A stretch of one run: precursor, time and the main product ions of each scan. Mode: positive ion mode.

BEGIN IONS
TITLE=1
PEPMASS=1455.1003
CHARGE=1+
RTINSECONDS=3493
390.253 35
392.287 14
587.594 13
703.629 14
704.632 14
728.557 100
752.551 31
753.611 29
754.607 21
976.871 28
END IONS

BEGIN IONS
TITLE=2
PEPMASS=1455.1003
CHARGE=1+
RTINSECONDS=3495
361.262 13
364.251 16
392.294 39
393.327 14
702.647 36
703.614 32
752.684 100
753.644 91
953.890 19
975.897 22
END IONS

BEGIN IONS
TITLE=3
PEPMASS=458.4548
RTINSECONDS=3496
221.092 7
336.316 6
398.299 8
401.179 9
403.265 30
435.400 7
440.436 41
441.346 100
442.267 20
458.454 64
END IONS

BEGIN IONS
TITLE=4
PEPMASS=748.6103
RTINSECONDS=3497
184.027 100
185.018 28
186.000 10
END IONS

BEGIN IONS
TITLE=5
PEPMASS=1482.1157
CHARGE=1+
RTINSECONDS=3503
720.744 68
734.738 40
735.807 100
747.898 61
748.837 44
761.825 36
762.781 53
1002.894 29
1423.142 36
1464.097 35
END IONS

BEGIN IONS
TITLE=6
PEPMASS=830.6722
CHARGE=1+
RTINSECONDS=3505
184.012 62
384.207 10
631.600 42
645.582 25
689.683 18
771.476 100
772.589 26
787.573 18
812.807 32
813.694 18
END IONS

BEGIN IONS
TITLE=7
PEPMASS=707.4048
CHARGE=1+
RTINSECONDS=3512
184.052 8
322.049 34
333.397 25
351.383 100
439.291 8
583.622 14
587.664 10
609.673 20
689.793 11
690.443 41
END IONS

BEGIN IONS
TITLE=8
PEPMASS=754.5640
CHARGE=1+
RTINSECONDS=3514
361.301 16
362.296 25
363.276 15
390.265 10
392.347 71
393.324 100
394.289 53
613.591 52
735.619 5
736.609 29
END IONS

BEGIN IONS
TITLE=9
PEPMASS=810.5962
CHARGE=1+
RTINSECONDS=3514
146.982 100
184.074 72
467.255 5
605.552 46
606.555 11
627.533 74
628.537 18
751.526 25
752.530 7
810.600 9
END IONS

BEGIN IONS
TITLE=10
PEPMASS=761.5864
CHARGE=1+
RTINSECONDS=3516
183.956 100
184.955 11
294.273 27
295.342 9
296.360 3
636.582 7
637.584 4
END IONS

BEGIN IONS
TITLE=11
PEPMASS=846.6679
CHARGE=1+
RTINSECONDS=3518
183.958 22
661.651 54
663.599 5
705.690 2
786.561 17
787.603 100
788.664 75
828.889 6
END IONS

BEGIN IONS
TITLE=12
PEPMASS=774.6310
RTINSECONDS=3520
183.996 72
184.984 14
186.006 4
414.298 7
463.236 2
481.268 4
633.590 16
651.637 7
731.582 100
774.620 5
END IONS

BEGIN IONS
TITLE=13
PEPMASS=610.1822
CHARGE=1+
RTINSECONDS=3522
149.045 13
221.085 31
239.096 9
267.000 11
281.052 20
285.010 19
299.062 13
355.071 100
400.985 15
415.038 10
END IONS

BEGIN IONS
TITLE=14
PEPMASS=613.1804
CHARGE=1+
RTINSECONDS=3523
149.045 26
221.085 39
222.085 27
223.081 21
287.007 19
355.071 46
356.071 84
357.068 100
358.069 95
403.983 20
END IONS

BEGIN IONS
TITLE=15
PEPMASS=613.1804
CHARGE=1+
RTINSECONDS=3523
221.080 4
283.061 4
355.137 37
356.160 78
357.136 100
358.126 91
373.189 5
374.162 6
580.225 11
596.249 6
END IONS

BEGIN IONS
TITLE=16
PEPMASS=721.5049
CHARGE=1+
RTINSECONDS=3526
183.974 100
184.964 24
575.622 6
580.657 3
597.643 7
598.617 8
663.603 5
703.627 4
704.687 4
705.597 4
END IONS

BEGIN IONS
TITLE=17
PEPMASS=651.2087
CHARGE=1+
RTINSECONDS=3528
521.012 11
551.592 19
552.632 44
569.619 8
591.497 13
593.546 17
595.286 13
615.530 11
632.787 71
633.767 100
END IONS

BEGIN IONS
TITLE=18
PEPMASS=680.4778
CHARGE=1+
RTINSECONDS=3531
354.817 3
407.350 2
562.029 4
624.589 6
662.782 13
663.626 100
664.567 3
END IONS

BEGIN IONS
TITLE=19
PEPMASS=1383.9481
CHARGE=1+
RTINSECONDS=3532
721.768 28
809.800 21
810.929 44
815.773 24
819.724 20
1204.097 39
1322.950 36
1366.577 59
1367.639 34
1383.939 100
END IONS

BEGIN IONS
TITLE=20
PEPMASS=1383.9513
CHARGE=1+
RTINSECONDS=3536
627.694 14
789.747 39
850.555 36
1240.463 27
1242.717 15
1259.136 58
1298.642 33
1304.005 20
1367.595 100
1369.526 83
END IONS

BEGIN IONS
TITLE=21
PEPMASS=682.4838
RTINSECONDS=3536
441.275 11
442.388 11
537.562 10
538.672 8
562.655 17
584.723 11
647.782 20
655.476 8
664.653 32
665.579 100
END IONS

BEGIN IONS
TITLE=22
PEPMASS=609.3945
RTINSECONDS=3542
440.206 9
441.210 10
495.270 4
496.269 49
497.272 100
552.332 12
553.336 56
609.398 8
END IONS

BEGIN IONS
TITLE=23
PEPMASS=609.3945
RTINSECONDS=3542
221.013 5
281.021 5
355.093 100
371.091 5
496.328 4
497.403 8
551.484 3
552.413 25
553.365 85
577.181 4
END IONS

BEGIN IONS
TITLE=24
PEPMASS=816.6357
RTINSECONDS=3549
183.989 100
184.949 25
185.954 8
385.350 3
432.316 9
631.569 6
757.560 28
773.641 3
798.749 4
799.666 3
END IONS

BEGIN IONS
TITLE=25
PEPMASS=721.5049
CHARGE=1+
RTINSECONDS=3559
184.023 100
185.078 12
575.697 3
580.826 20
597.702 12
601.650 3
661.634 5
702.924 4
703.765 6
704.889 5
END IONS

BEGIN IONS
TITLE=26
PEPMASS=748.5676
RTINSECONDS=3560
183.992 54
185.007 11
186.008 4
364.353 4
605.643 8
606.656 13
607.634 100
END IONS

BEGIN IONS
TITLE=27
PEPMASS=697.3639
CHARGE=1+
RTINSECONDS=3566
305.338 20
323.342 100
340.055 31
599.690 2
678.711 5
680.257 61
END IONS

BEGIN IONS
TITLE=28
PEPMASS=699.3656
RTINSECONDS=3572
305.369 23
323.377 81
324.378 36
325.370 43
340.099 18
341.116 9
342.110 19
680.440 9
681.425 15
682.376 100
END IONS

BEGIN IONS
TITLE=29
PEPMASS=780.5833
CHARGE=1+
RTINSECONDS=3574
388.320 33
389.312 22
390.311 21
392.333 73
393.318 88
394.306 40
418.352 54
639.669 100
721.588 55
762.657 34
END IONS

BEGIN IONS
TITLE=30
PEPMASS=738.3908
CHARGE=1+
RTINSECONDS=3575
294.320 8
295.350 7
378.301 5
400.316 6
414.369 3
597.659 6
615.634 5
679.706 3
695.604 100
720.706 3
END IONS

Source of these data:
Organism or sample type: Homo sapiens
Mass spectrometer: LTQ Orbitrap Velos
Treatment: MERS-CoV expressing RFP infection
Method: lipidomics, positive mode
Material: Calu-3 2B4 cells
Time: 24 hours
Study: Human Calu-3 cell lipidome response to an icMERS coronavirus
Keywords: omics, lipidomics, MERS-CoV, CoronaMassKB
